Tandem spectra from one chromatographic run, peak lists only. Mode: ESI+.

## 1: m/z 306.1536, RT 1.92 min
74.0671,0.06
84.0867,0.10
130.0529,0.07
130.0704,0.22
132.0864,0.35
136.0831,0.06
137.1132,0.07
144.0846,0.19
159.0973,1.00
160.1004,0.10
170.0656,0.11
221.1713,0.07
264.2135,0.07
266.1879,0.07

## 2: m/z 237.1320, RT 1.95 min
103.0602,0.07
104.0648,0.02
107.0548,0.10
118.0698,0.02
120.0861,1.00
121.0888,0.07
130.0922,0.03
144.0850,0.04
149.0649,0.03
166.0913,0.13
220.1390,0.03

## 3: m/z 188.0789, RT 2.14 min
84.0872,0.03
86.1036,0.04
91.0604,0.25
115.0600,0.50
116.0627,0.06
117.0633,0.21
118.0708,0.99
119.0736,0.08
142.0705,0.31
143.0781,1.00
144.0857,0.28
146.0657,0.38
155.0667,0.09
170.0665,0.11

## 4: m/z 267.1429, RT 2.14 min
74.0660,0.16
84.0862,0.07
103.0612,0.05
107.0524,0.07
110.0770,0.05
120.0867,1.00
121.0894,0.09
122.0758,0.05
129.1081,0.04
131.0520,0.05
166.0906,0.21
176.0753,0.05
220.0674,0.04

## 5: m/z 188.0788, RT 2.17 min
84.0858,0.04
91.0603,0.19
115.0606,0.41
116.0650,0.07
117.0638,0.24
118.0706,1.00
119.0745,0.08
142.0702,0.25
143.0784,0.99
144.0533,0.03
144.0848,0.28
146.0650,0.42
155.0654,0.09
170.0658,0.14

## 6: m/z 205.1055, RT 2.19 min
91.0599,0.06
115.0596,0.20
117.0639,0.15
118.0706,1.00
130.0706,0.19
132.0858,0.32
142.0705,0.25
143.0778,0.46
144.0859,0.42
146.0651,0.90
155.0656,0.07
159.0973,0.16
170.0650,0.16
188.0752,0.13

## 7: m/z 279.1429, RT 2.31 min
84.0884,0.10
91.0596,0.10
100.0821,0.04
103.0593,0.05
107.0565,0.03
110.0771,0.08
116.0763,0.22
119.0557,0.07
120.0862,0.45
123.0849,0.20
129.1076,0.06
136.0815,1.00
166.0903,0.05
200.0746,0.07

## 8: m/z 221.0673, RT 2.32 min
70.0729,0.05
81.0643,0.05
84.0873,0.10
107.0667,0.26
108.0734,0.59
134.0717,0.07
146.0675,0.05
159.0878,0.04
169.0688,0.09
170.0744,0.05
185.0875,0.63
186.0934,1.00
187.0964,0.09

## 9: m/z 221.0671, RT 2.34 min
84.0885,0.05
107.0666,0.21
108.0738,0.81
120.0864,0.06
130.0927,0.04
131.0727,0.05
158.0782,0.04
159.0849,0.07
160.0942,0.06
169.0689,0.06
185.0885,0.79
186.0943,1.00
187.0997,0.07
221.0631,0.24

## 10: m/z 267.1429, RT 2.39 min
74.0669,0.20
84.0501,0.02
84.0859,0.05
103.0603,0.03
110.0779,0.05
120.0564,0.02
120.0861,1.00
121.0892,0.05
122.0771,0.03
146.0655,0.05
149.0661,0.03
158.1021,0.04
166.0916,0.24
221.1311,0.03

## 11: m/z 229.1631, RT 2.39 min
69.0775,0.06
70.0726,0.29
84.0880,0.11
86.1023,1.00
110.0763,0.08
116.0762,0.94
120.0860,0.10
133.0821,0.05
138.0962,0.09
148.0883,0.06
175.1269,0.06

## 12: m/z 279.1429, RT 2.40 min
70.0725,0.06
84.0866,0.06
86.1028,0.04
91.0600,0.15
110.0777,0.04
114.0591,0.03
116.0754,0.30
118.0711,0.03
119.0545,0.20
120.0859,0.14
130.0894,0.05
136.0813,1.00
137.0838,0.09
166.0916,0.03

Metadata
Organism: Mus musculus
Instrument: impact
Method: LC-MS C18 positive ESI, maXis Impact
Treatment: Trypanosoma cruzi infection (CL+Luc)
Extract: 50% methanol
Time: day 24 post-infection
Latitude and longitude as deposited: 32.84 N, 117.26 W
Material: feces
Infection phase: post
Health: Chagas disease (infected)
